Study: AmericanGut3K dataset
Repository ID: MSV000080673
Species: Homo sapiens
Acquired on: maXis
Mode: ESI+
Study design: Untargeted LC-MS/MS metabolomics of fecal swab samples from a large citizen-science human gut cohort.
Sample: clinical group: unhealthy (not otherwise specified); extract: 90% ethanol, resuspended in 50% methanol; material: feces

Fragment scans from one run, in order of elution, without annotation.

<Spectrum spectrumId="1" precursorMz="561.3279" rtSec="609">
<mz_array>561.323 559.377 559.515 559.256 457.287 310.183 515.120 516.984 558.158 204.977</mz_array>
<intensity_array>100 86 54 7 7 6 5 5 5 5</intensity_array>
</Spectrum>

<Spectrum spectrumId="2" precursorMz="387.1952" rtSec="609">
<mz_array>387.200 385.296 385.260 341.187 385.223 321.251 82.946 303.142 283.154 129.068</mz_array>
<intensity_array>100 21 20 9 6 6 5 5 4 4</intensity_array>
</Spectrum>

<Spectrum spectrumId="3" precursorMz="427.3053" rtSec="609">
<mz_array>427.302 90.976 175.036 379.830 425.311 84.961 252.881 165.089 424.448 284.240</mz_array>
<intensity_array>100 9 7 6 5 5 4 4 4 4</intensity_array>
</Spectrum>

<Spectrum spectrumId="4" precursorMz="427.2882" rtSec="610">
<mz_array>425.287 425.155 237.097 91.049 425.235 82.985 90.972 190.967 217.122 300.974</mz_array>
<intensity_array>100 92 86 83 83 75 75 75 67 67</intensity_array>
</Spectrum>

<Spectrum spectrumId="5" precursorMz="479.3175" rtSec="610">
<mz_array>479.323 311.140 232.073 477.326 124.937 98.983 439.335 233.908 274.263 288.175</mz_array>
<intensity_array>100 25 14 14 13 12 9 9 9 8</intensity_array>
</Spectrum>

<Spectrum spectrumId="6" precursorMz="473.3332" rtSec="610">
<mz_array>471.327 470.250 269.044 98.980 334.813 471.007 427.221 133.076 302.950 381.809</mz_array>
<intensity_array>100 11 9 8 7 7 6 6 6 6</intensity_array>
</Spectrum>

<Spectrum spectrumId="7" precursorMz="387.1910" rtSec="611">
<mz_array>385.256 218.922 341.186 230.164 341.207 205.808 90.977 251.087 295.194 342.198</mz_array>
<intensity_array>100 26 17 17 16 14 13 12 12 12</intensity_array>
</Spectrum>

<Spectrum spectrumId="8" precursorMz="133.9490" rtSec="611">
<mz_array>123.963 122.968 124.969 79.055</mz_array>
<intensity_array>100 21 6 4</intensity_array>
</Spectrum>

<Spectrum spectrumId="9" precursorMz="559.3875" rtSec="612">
<mz_array>515.319 557.362 165.085 557.434 395.132 203.133 89.060 457.316 519.136 162.994</mz_array>
<intensity_array>100 81 51 51 46 45 43 43 43 42</intensity_array>
</Spectrum>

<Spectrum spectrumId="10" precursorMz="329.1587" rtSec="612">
<mz_array>329.160 283.151 130.974 259.120 124.927 282.935 261.123 312.966 294.353 190.973</mz_array>
<intensity_array>100 12 9 9 9 8 8 8 7 7</intensity_array>
</Spectrum>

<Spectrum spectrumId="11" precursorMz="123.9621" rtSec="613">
<mz_array>124.086 123.963 123.094</mz_array>
<intensity_array>100 68 7</intensity_array>
</Spectrum>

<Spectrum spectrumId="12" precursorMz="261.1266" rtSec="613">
<mz_array>261.129 259.086 204.058 243.135 84.088 90.974 108.962 123.042</mz_array>
<intensity_array>100 13 8 8 8 7 7 5</intensity_array>
</Spectrum>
